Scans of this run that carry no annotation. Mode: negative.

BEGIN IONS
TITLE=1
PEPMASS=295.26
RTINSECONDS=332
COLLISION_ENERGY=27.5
109.11 2
128.25 7
168.95 3
183.14 2
185.13 3
209.18 5
223.21 5
236.14 6
237.26 10
237.99 4
251.40 3
259.23 2
262.22 8
267.05 4
277.31 100
278.24 18
279.35 7
282.16 4
293.38 2
295.36 56
END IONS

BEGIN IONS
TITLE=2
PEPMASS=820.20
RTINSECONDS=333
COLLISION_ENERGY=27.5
419.25 4
671.63 2
672.91 3
673.60 22
699.54 100
700.44 16
743.33 16
758.48 53
END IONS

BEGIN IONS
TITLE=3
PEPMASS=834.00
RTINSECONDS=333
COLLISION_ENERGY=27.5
241.11 4
253.22 3
255.29 9
279.24 6
297.13 3
390.20 3
391.24 9
392.35 2
551.39 3
552.28 5
553.26 19
554.21 3
570.49 3
571.26 2
577.45 5
578.41 2
671.63 3
699.72 23
700.68 84
701.65 17
702.69 10
741.57 16
742.64 100
743.70 19
744.69 11
776.79 5
816.72 3
818.06 4
818.81 2
END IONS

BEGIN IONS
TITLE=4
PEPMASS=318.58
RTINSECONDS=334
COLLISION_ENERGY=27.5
239.19 5
297.69 5
298.69 100
299.58 12
303.09 2
END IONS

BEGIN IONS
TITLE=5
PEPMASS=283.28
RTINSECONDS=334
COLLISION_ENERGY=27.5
95.14 3
109.03 2
135.25 3
173.75 5
189.44 2
202.96 2
214.21 2
221.43 3
237.11 2
240.28 3
246.13 2
251.99 3
264.21 7
265.36 81
266.32 12
280.09 5
283.35 100
END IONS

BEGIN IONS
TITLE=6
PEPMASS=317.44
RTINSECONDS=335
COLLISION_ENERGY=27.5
273.31 7
297.42 26
298.40 100
299.01 7
END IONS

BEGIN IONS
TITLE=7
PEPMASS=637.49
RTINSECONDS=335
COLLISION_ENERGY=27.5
316.71 4
317.48 63
318.49 57
319.58 2
331.32 3
375.45 3
417.40 9
418.32 18
419.36 3
505.32 100
506.29 17
580.49 10
594.44 2
620.44 3
637.61 5
END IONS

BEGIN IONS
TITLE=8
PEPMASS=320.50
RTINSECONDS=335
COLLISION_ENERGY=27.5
267.34 2
276.26 5
299.35 100
300.54 15
302.50 3
303.59 7
END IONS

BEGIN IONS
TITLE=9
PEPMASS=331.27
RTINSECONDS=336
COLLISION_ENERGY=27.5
313.37 100
314.30 15
331.30 3
END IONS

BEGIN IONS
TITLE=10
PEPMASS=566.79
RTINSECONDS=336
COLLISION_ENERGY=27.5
263.89 4
268.05 5
272.22 2
284.55 3
292.06 5
295.05 3
310.61 9
313.37 14
326.56 2
329.13 3
337.38 4
352.58 6
381.28 6
382.34 8
476.48 11
478.51 3
503.48 2
504.57 6
517.32 6
519.14 5
520.61 3
523.10 9
533.47 10
535.53 30
537.17 7
538.27 3
539.22 3
548.57 7
549.57 100
550.34 2
551.47 15
563.33 6
565.28 15
END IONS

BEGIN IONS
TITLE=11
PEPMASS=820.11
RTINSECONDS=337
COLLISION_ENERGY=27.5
419.21 5
671.72 3
673.33 27
699.50 100
700.42 19
743.37 19
744.56 3
758.44 56
END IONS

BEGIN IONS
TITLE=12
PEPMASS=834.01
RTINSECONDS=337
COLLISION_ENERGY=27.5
552.51 2
553.22 2
699.57 23
700.60 100
701.66 27
702.68 11
741.84 21
742.66 100
743.71 24
744.68 11
END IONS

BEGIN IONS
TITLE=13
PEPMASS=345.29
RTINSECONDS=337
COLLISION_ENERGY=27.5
313.26 100
314.25 21
327.21 2
331.26 6
END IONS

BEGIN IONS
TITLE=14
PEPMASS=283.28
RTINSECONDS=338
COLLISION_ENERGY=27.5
108.98 5
124.02 2
130.02 3
135.02 4
174.25 9
187.23 10
190.14 8
199.34 5
237.13 3
254.99 10
263.19 7
264.22 10
265.15 85
266.22 8
283.22 100
END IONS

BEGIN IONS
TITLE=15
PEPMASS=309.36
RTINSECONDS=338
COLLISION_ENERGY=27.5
155.17 2
169.25 3
195.37 3
200.15 4
209.43 3
239.28 4
276.04 4
277.40 3
281.34 2
289.45 3
291.36 100
292.41 13
294.24 11
309.37 31
END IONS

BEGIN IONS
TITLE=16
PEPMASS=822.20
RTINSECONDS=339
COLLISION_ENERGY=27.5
419.20 5
673.50 29
674.45 8
699.55 100
700.43 50
701.49 7
743.37 17
744.48 4
757.89 4
758.56 47
759.55 19
END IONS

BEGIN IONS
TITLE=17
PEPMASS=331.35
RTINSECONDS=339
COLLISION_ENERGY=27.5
313.32 100
314.26 21
331.28 5
END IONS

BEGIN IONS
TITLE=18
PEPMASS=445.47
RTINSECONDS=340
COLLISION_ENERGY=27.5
191.08 10
295.33 5
313.29 100
314.26 25
331.29 3
415.37 33
416.36 12
427.40 14
428.35 5
END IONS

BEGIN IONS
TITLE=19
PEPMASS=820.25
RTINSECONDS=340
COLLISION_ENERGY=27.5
419.21 3
673.57 27
699.51 100
700.44 13
743.35 16
744.50 2
758.51 49
END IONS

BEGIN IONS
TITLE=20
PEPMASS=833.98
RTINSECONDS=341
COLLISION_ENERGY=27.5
391.14 3
553.25 3
554.39 3
699.60 18
700.66 100
701.62 22
702.73 7
741.83 20
742.63 83
743.61 23
744.65 9
816.56 4
END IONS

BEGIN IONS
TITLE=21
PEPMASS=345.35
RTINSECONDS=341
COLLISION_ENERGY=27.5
313.38 100
314.29 19
331.32 5
END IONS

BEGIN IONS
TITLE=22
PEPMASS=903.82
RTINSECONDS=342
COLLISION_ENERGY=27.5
281.26 15
424.30 3
478.16 7
557.02 6
562.43 5
577.31 5
646.43 4
722.64 4
740.67 5
742.54 67
743.82 3
749.23 3
756.73 16
767.62 3
769.43 21
770.61 62
771.62 27
781.49 10
782.20 3
803.11 3
814.83 3
824.12 4
826.20 6
839.50 3
840.43 3
857.88 4
872.07 4
873.62 4
875.45 4
883.83 8
884.66 3
886.60 11
887.50 19
888.52 7
890.03 5
903.59 100
END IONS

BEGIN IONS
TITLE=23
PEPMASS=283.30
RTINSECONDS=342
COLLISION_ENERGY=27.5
82.96 7
128.96 2
135.08 17
136.56 4
137.19 4
138.27 3
146.07 3
155.17 3
159.05 7
160.98 8
163.15 5
172.81 5
174.13 45
175.17 3
184.00 2
187.13 15
189.05 9
199.06 24
200.17 3
213.66 2
226.11 2
227.21 3
236.99 8
238.20 4
239.23 5
251.05 4
253.26 5
255.22 2
263.07 6
265.13 100
266.31 12
281.34 5
283.23 57
END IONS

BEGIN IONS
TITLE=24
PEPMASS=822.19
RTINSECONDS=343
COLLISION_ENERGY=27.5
419.14 5
673.53 25
674.55 10
699.53 100
700.45 52
701.51 6
743.38 15
744.48 7
758.48 46
759.53 22
END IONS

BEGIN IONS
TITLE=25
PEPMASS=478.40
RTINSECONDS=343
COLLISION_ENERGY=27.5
281.24 100
282.34 6
END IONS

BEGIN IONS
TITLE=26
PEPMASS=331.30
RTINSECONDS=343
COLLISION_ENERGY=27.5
313.24 100
314.24 16
331.24 3
END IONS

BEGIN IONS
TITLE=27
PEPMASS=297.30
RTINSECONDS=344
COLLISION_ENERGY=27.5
110.65 4
153.30 5
161.15 6
165.22 3
171.01 6
182.99 21
184.95 3
187.05 3
197.25 2
199.41 3
202.09 3
211.15 3
213.10 8
215.34 2
225.36 3
227.43 2
228.22 4
235.15 7
237.27 3
238.39 9
240.07 3
241.29 6
242.17 4
251.02 3
255.21 5
265.03 3
267.17 9
268.40 5
269.18 3
279.16 100
280.24 22
281.10 20
282.16 20
294.30 7
295.28 3
297.28 44
END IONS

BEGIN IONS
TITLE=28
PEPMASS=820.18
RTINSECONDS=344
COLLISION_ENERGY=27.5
419.20 3
673.40 29
699.52 100
700.51 18
743.44 15
744.50 3
758.45 54
END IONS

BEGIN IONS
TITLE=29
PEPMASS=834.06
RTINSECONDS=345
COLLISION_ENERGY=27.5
391.24 3
553.29 3
554.51 3
699.67 23
700.66 100
701.65 31
702.62 10
741.82 22
742.71 97
743.66 27
744.63 10
END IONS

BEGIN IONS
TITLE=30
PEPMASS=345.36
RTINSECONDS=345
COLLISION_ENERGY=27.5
313.33 100
314.27 24
331.31 5
END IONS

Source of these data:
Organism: Rattus norvegicus
Mass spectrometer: Thermo Q Exactive Orbitrap
Preparation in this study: Brain hemisphere flash frozen in liquid nitrogen; reversed phase ACE Excel 2 C18-PFP column (100 x 2.1 mm, 2 um); Thermo Q Exactive Orbitrap, positive and negative modes.
Sample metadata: material: brain tissue; method: negative mode, reversed phase C18-PFP; chromatography: Reversed phase; ACE Excel 2 C18-PFP (100 x 2.1mm, 2um)
Data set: Cocaine administration and withdrawal
Repository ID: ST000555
